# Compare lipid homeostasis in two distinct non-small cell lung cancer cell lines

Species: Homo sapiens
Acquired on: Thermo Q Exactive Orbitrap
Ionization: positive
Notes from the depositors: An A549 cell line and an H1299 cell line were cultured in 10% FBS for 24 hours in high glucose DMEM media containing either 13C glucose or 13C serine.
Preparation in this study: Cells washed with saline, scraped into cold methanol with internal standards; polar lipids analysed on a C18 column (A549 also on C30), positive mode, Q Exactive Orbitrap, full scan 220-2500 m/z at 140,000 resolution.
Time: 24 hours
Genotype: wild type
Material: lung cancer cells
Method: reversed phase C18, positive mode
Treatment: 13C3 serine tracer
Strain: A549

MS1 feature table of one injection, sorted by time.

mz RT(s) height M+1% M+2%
482.324 481 3.2e6 29 -
353.266 486 8.4e6 21 2
717.614 492 3.4e6 44 15
371.219 493 5.3e6 23 3
349.237 493 5.3e6 23 3
329.242 500 2.0e7 20 3
386.325 500 4.4e6 22 3
635.496 500 4.0e6 39 7
411.245 500 3.9e6 23 4
365.302 514 1.3e7 22 3
283.263 514 5.4e6 19 1
325.310 514 5.0e6 23 3
408.308 517 1.6e7 25 4
228.195 517 1.1e7 13 1
250.177 517 3.8e6 14 -
362.303 517 3.7e6 23 3
445.374 517 3.2e6 25 4
363.253 522 2.3e7 24 3
385.234 522 2.2e7 25 3
408.308 533 9.9e6 24 3
228.195 533 9.8e6 15 1
362.302 533 4.9e6 25 -
250.177 533 4.4e6 13 -
266.172 533 3.2e6 13 -
244.190 533 3.7e6 14 -
284.294 534 8.4e6 18 2
681.649 537 3.5e7 49 11
701.618 538 1.2e8 49 17
723.599 538 3.1e7 49 12
683.608 538 5.2e6 46 11
665.595 538 3.3e6 49 14
760.666 539 1.2e7 48 15
365.105 540 1.1e7 - -
481.256 541 3.2e6 34 6
381.297 545 4.0e7 24 3
341.304 545 1.3e7 22 3
359.315 545 6.4e6 22 3
379.318 545 3.8e6 24 -
699.603 546 3.7e6 49 -
310.310 546 5.6e6 20 2
728.588 556 3.3e6 41 10
557.209 557 1.1e7 22 4
562.164 557 6.1e6 20 4
401.341 559 9.4e6 29 4
423.323 559 4.5e6 30 4
684.562 562 3.4e6 37 9
338.341 564 4.4e6 24 3
640.535 568 3.5e6 39 9
729.650 570 3.6e6 49 17
391.284 571 3.6e7 26 -
413.266 571 3.2e7 26 4
279.159 571 4.9e6 16 -
596.509 574 3.5e6 38 7
371.315 575 5.6e7 24 3
393.297 575 5.2e7 24 3
259.190 575 8.0e6 17 2
744.562 584 5.9e6 44 11
766.544 584 3.2e6 45 11
385.273 588 9.5e6 26 3
889.499 588 5.0e6 52 17
312.326 590 3.6e6 21 -
736.512 591 9.4e6 41 12
338.341 599 2.8e8 24 3
360.323 599 1.3e8 24 3
675.675 599 2.5e7 49 12
321.315 599 1.6e7 23 3
303.304 599 3.9e6 22 3
425.338 601 2.9e6 31 -
762.527 601 5.5e6 49 11
585.240 605 6.7e7 25 4
590.195 605 3.0e7 23 4
385.273 611 3.4e6 27 -
339.289 612 3.5e6 25 2
366.373 617 3.4e6 23 -
441.297 619 4.6e6 27 4
419.315 620 5.3e6 29 -
599.503 625 2.3e7 43 -
881.515 625 9.6e6 51 -
575.503 625 5.2e6 38 10
859.532 625 4.8e6 48 -
893.675 625 3.0e6 51 18
903.497 625 3.0e6 51 -
497.381 628 3.0e6 34 8
649.518 630 3.2e6 50 13
625.518 632 4.9e7 45 11
907.530 632 2.2e7 51 18
885.548 632 1.1e7 54 17
929.512 632 6.0e6 55 -
637.623 632 4.7e6 43 10
902.575 632 4.5e6 56 13
623.312 632 3.0e6 28 -
738.548 632 3.0e6 30 -
657.592 633 1.7e7 46 14
679.574 633 3.8e6 49 12
764.544 634 3.7e6 47 12
882.569 634 3.0e6 49 17
675.543 638 4.5e7 45 25
697.525 638 1.4e7 46 25
340.357 641 7.8e6 23 -
613.518 641 5.5e6 43 10
802.519 642 4.1e6 45 19
678.506 643 7.7e7 41 11
877.634 643 5.3e7 51 14
855.652 643 4.3e7 48 15
700.488 643 1.9e7 42 -
780.537 643 1.6e7 - -
837.641 643 1.2e7 49 16
513.536 643 7.3e6 37 7
876.628 643 3.5e6 - -
702.505 643 3.4e6 43 -
854.646 644 3.0e6 - -
657.234 645 5.0e6 29 9
601.518 646 1.1e7 46 -
859.530 646 8.7e6 44 24
366.372 646 4.8e6 26 -
883.530 646 3.4e6 57 -
683.607 647 6.2e6 48 -
613.271 647 2.6e8 26 5
618.226 647 7.9e7 27 5
634.200 647 5.8e6 27 10
700.229 647 3.3e6 30 -
639.534 647 2.9e6 49 14
701.558 648 9.4e7 46 16
723.540 648 2.6e7 47 16
577.518 650 5.0e7 39 9
771.513 650 1.2e7 42 11
429.372 652 6.0e6 31 -
603.534 653 4.3e7 42 10
726.503 653 2.1e7 43 -
885.545 653 1.2e7 51 -
814.602 653 5.0e6 52 14
863.564 653 4.7e6 47 15
752.563 653 6.9e6 41 12
651.533 654 2.4e7 44 -
677.558 654 1.1e7 53 61
933.544 654 8.4e6 55 -
730.581 654 5.1e6 43 13
728.521 655 5.7e6 42 -
568.529 655 3.7e6 38 -
904.590 656 3.3e7 54 19
806.553 656 6.9e6 55 -
1796.102 656 6.4e6 86 59
583.323 656 3.2e6 33 -
1774.120 656 3.0e6 98 74
627.534 657 4.6e8 45 11
704.521 657 1.9e8 43 12
887.563 657 1.0e8 53 15
909.545 657 9.1e7 51 20
689.558 657 8.9e7 43 13
781.540 657 7.0e6 28 10
341.304 657 3.4e6 22 -
876.801 658 3.4e6 - -
925.516 658 3.4e6 62 26
931.527 659 6.4e6 58 -
711.539 659 5.2e6 45 11
675.589 659 3.4e7 43 9
693.599 659 3.4e7 41 9
765.537 659 2.3e7 - -
513.536 659 8.9e6 37 6
762.527 659 7.2e6 - -
763.530 659 5.7e6 55 -
779.540 659 4.8e6 - -
752.648 659 3.3e6 53 12
767.542 659 3.0e6 - -
715.581 660 3.8e7 42 10
615.534 660 6.1e6 44 -
794.553 661 3.6e6 50 17
714.574 661 3.1e6 - -
692.522 662 2.9e7 41 11
653.549 662 1.7e7 46 13
766.539 662 1.0e7 - -
778.537 662 9.2e6 - -
787.519 663 6.8e6 - -
935.561 663 6.1e6 54 -
714.504 663 5.5e6 38 -
591.534 663 3.1e6 39 11
839.553 664 9.2e6 49 -
754.537 665 2.2e7 46 -
776.518 665 4.3e6 47 -
788.545 665 4.0e6 - -
861.535 665 3.3e6 36 -
730.537 665 9.7e7 46 12
752.519 665 2.0e7 44 -
813.539 665 9.0e6 - -
837.535 665 8.0e6 46 -
365.105 665 7.7e6 13 -
531.407 665 6.5e6 28 6
789.547 665 4.1e6 - -
665.655 666 2.9e7 45 10
685.623 667 1.1e8 49 15
707.605 667 2.6e7 47 12
667.612 667 1.3e7 45 13
744.672 667 1.1e7 52 12
664.527 667 6.2e6 39 9
651.343 669 5.0e6 28 -
579.534 669 2.9e6 43 -
653.549 671 2.6e7 47 -
830.551 671 1.4e7 46 18
804.553 671 1.0e7 49 -
935.561 671 9.5e6 57 -
